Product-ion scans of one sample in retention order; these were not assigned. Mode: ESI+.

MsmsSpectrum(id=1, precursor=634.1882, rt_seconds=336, ms2=[(127.0867,48),(133.9664,40),(166.0766,41),(393.1471,69),(415.9050,40),(438.1704,42),(464.5237,44),(472.9777,40),(498.1607,44),(525.2551,42),(528.2042,41),(535.8385,57),(545.1370,64),(557.1603,190),(558.1692,51),(599.2909,46),(614.1820,66),(615.1795,40),(616.1753,1000),(617.1818,468),(618.1805,59),(622.0420,44)])

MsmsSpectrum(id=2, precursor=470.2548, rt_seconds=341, ms2=[(129.1000,21),(140.9805,24),(172.1162,34),(182.0985,20),(183.1036,130),(196.1111,147),(197.1180,1000),(197.1576,23),(198.1221,163),(199.1290,21),(231.1455,34),(333.1842,21),(343.1642,27),(409.1774,28),(470.2532,27)])

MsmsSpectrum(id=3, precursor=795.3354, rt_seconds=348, ms2=[(84.0424,76),(104.0569,81),(112.0774,77),(199.0719,76),(204.0862,77),(211.1785,89),(212.1066,138),(218.1054,76),(231.0963,78),(240.9140,79),(261.0529,111),(314.2172,77),(318.1818,83),(403.1454,81),(409.1620,1000),(410.1625,202),(427.2662,84),(441.1585,80),(535.3095,95),(590.3176,81),(629.9603,82),(664.6027,100)])

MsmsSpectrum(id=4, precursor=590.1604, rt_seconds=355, ms2=[(119.0877,77),(137.1365,71),(147.1154,56),(158.9043,61),(163.1177,59),(167.0229,58),(211.1183,54),(303.2290,65),(349.6552,69),(366.7687,75),(373.0489,64),(472.8325,51),(476.1236,63),(487.1513,60),(493.1124,51),(495.1694,60),(529.1566,87),(531.1481,377),(531.4156,51),(532.1505,149),(532.2389,64),(590.1611,1000)])

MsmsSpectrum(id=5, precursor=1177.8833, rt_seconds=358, ms2=[(339.2677,56),(357.2786,1000),(358.2821,245),(359.2850,27),(375.2889,155),(376.2924,38),(767.5809,22),(785.5916,116),(786.5945,58)])

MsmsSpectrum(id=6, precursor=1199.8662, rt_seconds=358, ms2=[(413.2665,35),(415.2817,1000),(416.2849,256),(417.2887,35),(433.2923,257),(434.2959,62),(807.5731,179),(808.5775,88),(809.5791,21)])

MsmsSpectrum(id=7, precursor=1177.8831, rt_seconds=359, ms2=[(129.1019,33),(149.1329,22),(181.1215,36),(187.1010,24),(189.1677,23),(243.2110,20),(339.2695,101),(357.2788,1000),(357.3418,26),(358.2821,265),(375.2898,130),(393.2970,26),(415.2794,46),(785.5974,74),(786.5943,21),(787.3884,21),(788.4163,21)])

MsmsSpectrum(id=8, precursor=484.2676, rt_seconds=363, ms2=[(101.0593,80),(109.0990,108),(119.0841,66),(131.0819,84),(149.0944,86),(149.1314,96),(159.0747,68),(177.0803,90),(178.0195,72),(197.1188,964),(198.1243,140),(210.1301,82),(211.1345,1000),(212.1370,275),(213.1377,134),(244.1252,69),(273.0739,82),(299.2544,133),(360.8347,69),(423.1848,295),(470.2602,94),(484.2698,745)])

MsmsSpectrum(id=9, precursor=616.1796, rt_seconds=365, ms2=[(120.0943,32),(131.0028,30),(156.0128,29),(207.9805,29),(209.0347,32),(209.0769,27),(249.1743,28),(263.0676,29),(291.0612,28),(360.0938,29),(387.1934,29),(489.7263,37),(498.1355,31),(498.1668,35),(521.4115,37),(539.1555,28),(557.1608,418),(558.0084,30),(558.1613,98),(566.9980,28),(614.1813,95),(616.1733,1000)])

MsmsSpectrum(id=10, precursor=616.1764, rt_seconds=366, ms2=[(139.1045,32),(148.0622,26),(150.0985,32),(183.0348,28),(205.1168,34),(254.0838,31),(290.1681,30),(379.1684,42),(422.6664,27),(483.1143,29),(498.1484,60),(555.1548,35),(557.1643,566),(558.1648,159),(562.1210,29),(589.3209,30),(597.0120,31),(600.3334,28),(605.1557,27),(614.1867,32),(614.4385,27),(616.1762,1000)])

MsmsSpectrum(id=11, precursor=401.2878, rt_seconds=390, ms2=[(81.0721,10),(115.9644,24),(125.0909,9),(133.0979,15),(133.9752,14),(147.1140,10),(148.9604,11),(161.1318,12),(199.1477,18),(201.1648,14),(224.0705,13),(270.9217,14),(296.2942,294),(297.2993,58),(298.2977,19),(310.0602,10),(311.9531,11),(353.9653,10),(373.9689,12),(393.9737,11),(394.1495,11),(401.2870,1000)])

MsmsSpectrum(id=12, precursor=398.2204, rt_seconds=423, ms2=[(131.0000,270),(143.0014,178),(149.0111,200),(170.9938,447),(173.0093,191),(174.9901,437),(181.0520,272),(185.0093,625),(189.0053,808),(191.0002,337),(195.0679,184),(199.0272,321),(203.0221,598),(215.0589,250),(217.0446,174),(335.1662,276),(337.1828,540),(338.1869,182),(353.1768,364),(355.1916,1000),(356.1940,206),(357.2302,222)])

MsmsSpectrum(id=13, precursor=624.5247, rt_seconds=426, ms2=[(323.2549,1000),(324.2583,219),(325.2608,26),(477.9890,24),(540.0056,54),(558.0165,20),(622.0284,467)])

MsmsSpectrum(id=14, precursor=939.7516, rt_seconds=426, ms2=[(339.2204,94),(357.2308,326),(358.2349,60),(375.2417,309),(376.2452,56),(639.4860,1000),(640.4896,366),(641.4922,74)])

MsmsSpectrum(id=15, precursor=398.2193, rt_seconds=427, ms2=[(130.9991,313),(143.0008,174),(157.0148,171),(161.0118,161),(170.9949,239),(173.0114,184),(174.9882,438),(176.9841,159),(181.0535,226),(185.0107,390),(189.0052,1000),(191.0027,217),(199.0275,350),(203.0220,684),(213.0414,241),(215.0578,295),(217.0380,168),(335.1647,235),(339.2213,362),(355.1936,650),(356.1938,226),(357.2283,212)])

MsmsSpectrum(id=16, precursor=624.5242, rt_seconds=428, ms2=[(393.9736,28),(455.9875,21),(475.9944,31),(477.9888,50),(540.0055,121),(558.0142,36),(622.0284,1000)])

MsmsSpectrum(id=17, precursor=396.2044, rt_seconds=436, ms2=[(130.9992,214),(173.0115,276),(174.9916,433),(177.0049,365),(185.0119,308),(187.0259,461),(189.0073,560),(191.0022,291),(201.0412,226),(203.0234,267),(215.0572,1000),(217.0515,247),(284.0920,712),(286.0916,213),(289.0952,250),(297.1021,229),(298.1082,336),(351.1640,219),(353.1758,268),(369.1741,243),(371.1878,729),(373.1896,306)])

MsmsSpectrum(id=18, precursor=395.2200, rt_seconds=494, ms2=[(116.9809,256),(143.0002,190),(148.9639,192),(150.9572,180),(157.0150,273),(158.9953,242),(167.0365,318),(170.9948,393),(173.0096,347),(174.9898,1000),(176.9855,253),(177.0062,299),(181.0486,256),(185.0116,373),(189.0052,766),(191.0016,228),(191.0179,271),(199.0268,185),(203.0200,287),(209.0821,178),(217.0357,179),(367.1994,226)])

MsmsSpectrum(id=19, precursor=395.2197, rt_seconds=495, ms2=[(116.9710,152),(130.9990,216),(134.9938,142),(142.9981,184),(145.0151,186),(148.9614,314),(153.0201,144),(156.9805,139),(158.9954,195),(161.0095,141),(170.9937,280),(173.0112,298),(174.9901,1000),(176.9860,391),(177.0068,237),(181.0527,188),(185.0112,209),(187.0242,178),(189.0059,728),(191.0023,204),(191.0200,194),(367.2016,158)])

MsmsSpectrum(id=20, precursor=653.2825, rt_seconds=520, ms2=[(109.1008,89),(117.0901,94),(143.0852,83),(147.1160,115),(175.0186,130),(177.0035,89),(196.9997,92),(231.1199,138),(255.0216,91),(311.0869,87),(329.0969,299),(353.0004,385),(385.1617,148),(409.0639,349),(410.0689,89),(485.0948,323),(541.1608,522),(543.1660,99),(597.2203,1000),(598.2274,310),(599.2103,97),(653.2864,690)])

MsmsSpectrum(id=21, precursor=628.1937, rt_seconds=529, ms2=[(167.0542,131),(223.0630,1000),(224.0685,115),(225.0422,420),(226.0386,81),(227.0213,83),(266.9975,92),(281.0523,116),(285.0083,519),(286.0109,129),(299.0609,747),(300.0628,249),(303.0193,200),(355.0696,979),(356.0721,315),(357.0676,260),(359.0279,256),(362.0330,62),(371.1013,181),(372.0949,70),(373.0815,164),(429.0927,75)])

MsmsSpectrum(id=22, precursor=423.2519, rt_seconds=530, ms2=[(116.9709,206),(118.9682,154),(130.9981,131),(148.9615,131),(149.0096,117),(157.0139,180),(158.9962,150),(160.9940,135),(172.0018,155),(173.0077,323),(174.9901,1000),(177.0031,420),(178.9996,255),(181.0532,199),(183.0484,168),(185.0121,195),(189.0067,625),(191.0029,339),(195.0647,177),(203.0246,211),(359.2047,132),(397.2298,119)])

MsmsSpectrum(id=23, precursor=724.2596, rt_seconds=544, ms2=[(244.2178,24),(284.8160,21),(415.1115,25),(434.1281,23),(627.1697,36),(629.1697,46),(667.1992,65),(668.2084,33),(669.1994,53),(683.2314,1000),(684.2391,419),(684.3435,31),(685.2315,528),(685.3427,26),(686.2323,159),(687.2227,20),(701.2585,29)])

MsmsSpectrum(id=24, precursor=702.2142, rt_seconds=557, ms2=[(149.0435,96),(167.0563,102),(223.0627,443),(225.0444,182),(266.9990,159),(281.0529,123),(285.0098,215),(297.0826,152),(299.0615,706),(300.0642,175),(301.0569,89),(303.0210,177),(341.0240,133),(355.0695,1000),(356.0732,405),(357.0686,244),(359.0311,516),(360.0288,307),(371.0997,149),(372.1027,109),(373.0839,113),(429.0899,364)])

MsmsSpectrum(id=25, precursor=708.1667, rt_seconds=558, ms2=[(148.9605,30),(151.0502,28),(167.0616,44),(184.0705,47),(184.8932,49),(224.0623,35),(225.0596,30),(226.0580,41),(228.0445,28),(288.0074,29),(299.0644,73),(301.0550,54),(357.0733,167),(358.0730,78),(359.0653,35),(360.0327,85),(363.0372,40),(374.0891,29),(375.0954,33),(384.7483,34),(622.0249,32),(708.1704,1000)])

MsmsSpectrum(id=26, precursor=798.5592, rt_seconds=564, ms2=[(184.0742,398),(190.9051,917),(192.1203,407),(211.0987,394),(255.1575,1000),(284.8170,573),(331.2055,577),(341.1889,423),(368.8379,461),(389.2424,564),(423.7356,436),(428.1669,469),(429.2785,461),(447.2981,457),(475.2880,506),(506.3352,693),(515.3251,398),(533.3283,706),(564.3977,461),(621.4332,510),(680.4579,560),(697.9888,552)])

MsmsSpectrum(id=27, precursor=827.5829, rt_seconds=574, ms2=[(87.0465,679),(97.0670,502),(175.1317,955),(233.1785,570),(234.1810,733),(359.3068,516),(360.2104,647),(389.2486,756),(418.2551,529),(430.3050,543),(447.2883,1000),(505.3346,851),(533.3305,606),(534.3270,633),(563.3803,837),(591.3770,814),(621.4171,932),(649.4226,507),(679.4589,765),(680.4699,647),(707.4507,851),(796.5706,529)])

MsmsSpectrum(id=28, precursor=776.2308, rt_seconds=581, ms2=[(149.0455,85),(223.0652,396),(224.0665,80),(225.0414,162),(239.0930,94),(266.9996,87),(281.0530,114),(285.0071,197),(297.0843,86),(299.0616,497),(300.0650,104),(301.0595,100),(303.0212,108),(341.0201,162),(355.0703,1000),(356.0720,364),(357.0687,188),(359.0297,431),(360.0334,73),(371.0984,348),(373.0793,173),(429.0862,214)])

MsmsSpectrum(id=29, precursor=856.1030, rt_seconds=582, ms2=[(87.0427,289),(88.0562,317),(157.1211,486),(175.1294,406),(233.0799,299),(341.1942,304),(390.2594,359),(417.2440,613),(447.3039,437),(475.2926,773),(533.2925,272),(533.3285,1000),(563.3727,437),(564.3840,292),(589.3677,267),(621.4168,708),(649.4186,499),(679.4534,352),(680.4678,287),(707.4613,594),(708.4565,424),(737.5068,671)])

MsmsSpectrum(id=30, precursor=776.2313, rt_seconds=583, ms2=[(149.0422,105),(167.0552,99),(223.0638,368),(225.0457,319),(239.0923,131),(281.0524,149),(285.0089,343),(297.0890,247),(299.0613,760),(303.0185,110),(341.0139,270),(355.0699,1000),(356.0765,394),(357.0654,128),(359.0289,626),(361.0302,119),(371.0992,299),(372.1027,202),(373.0893,162),(374.0899,105),(429.0889,225),(430.0978,134)])

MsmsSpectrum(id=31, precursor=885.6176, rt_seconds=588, ms2=[(115.0749,405),(117.0890,471),(157.1220,399),(157.1933,435),(162.0519,575),(190.9025,458),(215.1686,500),(284.8129,716),(313.2052,461),(389.2472,637),(417.2485,755),(475.2834,683),(505.3328,1000),(563.3721,905),(591.3715,869),(621.4326,689),(649.4156,706),(679.4664,784),(707.4475,559),(765.4927,873),(796.5455,477),(823.5435,549)])

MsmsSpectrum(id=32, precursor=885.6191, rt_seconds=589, ms2=[(117.0910,930),(159.1390,367),(175.1307,904),(331.2089,375),(384.7364,561),(417.2552,540),(447.2968,1000),(448.2950,367),(476.2970,413),(505.3356,669),(533.3272,501),(563.3828,884),(564.3796,432),(591.3712,488),(679.4532,925),(680.4552,333),(707.4751,408),(739.5068,328),(765.5076,558),(766.5013,333),(795.5302,648),(796.5772,328)])

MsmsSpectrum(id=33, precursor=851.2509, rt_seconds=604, ms2=[(223.0630,428),(225.0444,141),(281.0548,100),(285.0113,189),(286.0117,94),(297.0807,90),(299.0625,486),(300.0603,123),(303.0258,153),(341.0170,112),(355.0717,1000),(356.0713,473),(357.0703,237),(359.0285,476),(360.0260,310),(361.0230,92),(371.1013,347),(372.1080,104),(373.0821,161),(374.0845,87),(429.0905,198),(445.1251,150)])

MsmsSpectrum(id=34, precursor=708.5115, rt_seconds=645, ms2=[(117.0882,25),(258.8160,24),(383.1331,36),(439.2021,167),(440.2075,39),(495.2671,714),(496.2700,193),(497.2676,35),(551.3281,1000),(552.3286,366),(553.3359,53),(607.3917,963),(607.5263,24),(608.3976,335),(609.3899,61),(610.3986,43),(663.4551,735),(664.4552,291),(665.4641,73),(706.4797,50),(706.5299,29),(706.8386,40)])

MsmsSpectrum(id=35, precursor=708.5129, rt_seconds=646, ms2=[(90.9773,26),(190.8984,26),(196.8625,22),(198.8582,27),(242.8426,23),(383.1395,84),(439.2060,196),(440.2076,44),(495.2664,1000),(496.2707,358),(497.2709,69),(551.3281,865),(552.3367,316),(553.3296,60),(607.3895,692),(608.3926,401),(609.3969,87),(663.4512,435),(664.4571,257),(665.4644,70),(666.4758,22),(706.4763,29)])

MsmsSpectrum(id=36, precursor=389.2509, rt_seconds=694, ms2=[(130.9273,60),(140.1199,61),(155.0283,71),(184.9823,70),(191.0830,53),(200.1273,57),(228.0999,55),(264.9836,67),(387.2415,104),(387.2728,143),(389.2516,1000)])

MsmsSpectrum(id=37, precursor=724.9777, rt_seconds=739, ms2=[(582.0179,86),(602.0250,93),(637.9507,43),(663.9418,39),(681.9547,111),(682.9606,26),(683.9497,193),(684.9556,44),(685.9484,41),(701.9611,1000),(702.9684,141),(703.9601,408),(704.9725,24),(711.9594,102),(712.9590,25),(713.9528,43),(724.9724,46)])

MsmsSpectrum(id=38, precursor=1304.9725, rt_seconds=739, ms2=[(681.9636,22),(683.9501,153),(685.9492,79),(701.9609,1000),(702.9614,129),(703.9609,396),(704.9647,65),(711.9555,104),(713.9533,39),(1304.9677,182)])

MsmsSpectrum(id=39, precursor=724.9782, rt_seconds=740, ms2=[(561.0108,20),(561.9967,25),(582.0174,117),(602.0192,38),(637.9519,33),(661.9474,38),(663.9359,35),(681.9566,130),(683.9533,199),(685.9463,45),(686.9478,23),(701.9614,1000),(702.9623,120),(703.9587,381),(704.9586,34),(711.9540,133),(712.9640,34),(713.9540,105)])

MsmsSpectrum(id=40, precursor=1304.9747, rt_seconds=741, ms2=[(683.9520,185),(684.9515,23),(685.9495,71),(701.9600,1000),(702.9630,136),(703.9596,399),(704.9612,37),(711.9564,100),(712.9537,29),(713.9557,45),(1304.9784,233)])

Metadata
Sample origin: Mus musculus
Mass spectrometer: impact
This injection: material: caecum tissue; extract: methanol-water (1:1); method: C18 RP-UHPLC, Bruker Maxis Impact, positive ESI; health: healthy
Project: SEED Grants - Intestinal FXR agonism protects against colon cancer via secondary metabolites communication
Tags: SEED Grants, Mouse, GNPS, Metabolomics
